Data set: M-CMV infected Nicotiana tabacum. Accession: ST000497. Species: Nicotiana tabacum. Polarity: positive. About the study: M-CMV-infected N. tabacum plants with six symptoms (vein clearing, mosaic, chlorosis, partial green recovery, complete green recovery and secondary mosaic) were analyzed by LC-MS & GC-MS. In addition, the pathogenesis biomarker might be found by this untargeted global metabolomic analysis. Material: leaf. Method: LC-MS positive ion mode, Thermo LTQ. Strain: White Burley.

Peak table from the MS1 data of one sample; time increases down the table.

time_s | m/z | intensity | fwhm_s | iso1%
1 | 156.9 | 4.3e4 | 2 | -
1 | 179.0 | 3.4e4 | 2 | -
1 | 264.9 | 2.8e4 | 2 | -
1 | 296.8 | 2.3e4 | 2 | -
1 | 192.0 | 2.1e4 | 2 | -
1 | 295.8 | 1.4e4 | 2 | -
1 | 364.8 | 1.3e4 | 2 | -
31 | 515.0 | 3.4e4 | 5 | -
31 | 417.0 | 3.3e4 | 5 | -
31 | 524.8 | 1.9e4 | 4 | -
31 | 558.1 | 1.7e4 | 5 | -
31 | 453.4 | 1.7e4 | 3 | -
31 | 408.8 | 1.6e4 | 3 | -
31 | 502.9 | 1.6e4 | 5 | -
31 | 595.4 | 1.4e4 | 4 | -
31 | 734.1 | 1.1e4 | 3 | -
31 | 727.0 | 1.1e4 | 6 | -
32 | 223.0 | 3.7e4 | 5 | -
32 | 513.0 | 3.3e4 | 5 | -
32 | 401.7 | 2.6e4 | 5 | -
32 | 702.6 | 2.6e4 | 3 | -
32 | 302.9 | 2.4e4 | 5 | -
32 | 161.0 | 2.4e4 | 5 | -
32 | 276.9 | 2.1e4 | 5 | -
32 | 539.1 | 1.7e4 | 3 | -
32 | 497.1 | 1.7e4 | 2 | -
32 | 473.1 | 1.5e4 | 3 | -
32 | 781.7 | 1.5e4 | 3 | -
32 | 568.3 | 1.5e4 | 1 | -
32 | 926.5 | 1.3e4 | 9 | -
32 | 685.8 | 1.3e4 | 4 | -
32 | 253.7 | 1.3e4 | 3 | -
32 | 498.1 | 1.2e4 | 4 | -
32 | 956.3 | 1.2e4 | 2 | -
32 | 873.9 | 1.2e4 | 3 | -
32 | 587.2 | 1.1e4 | 2 | -
32 | 229.1 | 1.1e4 | 3 | -
32 | 156.0 | 4.8e4 | 4 | -
32 | 530.8 | 3.9e4 | 3 | -
32 | 488.0 | 3.6e4 | 3 | -
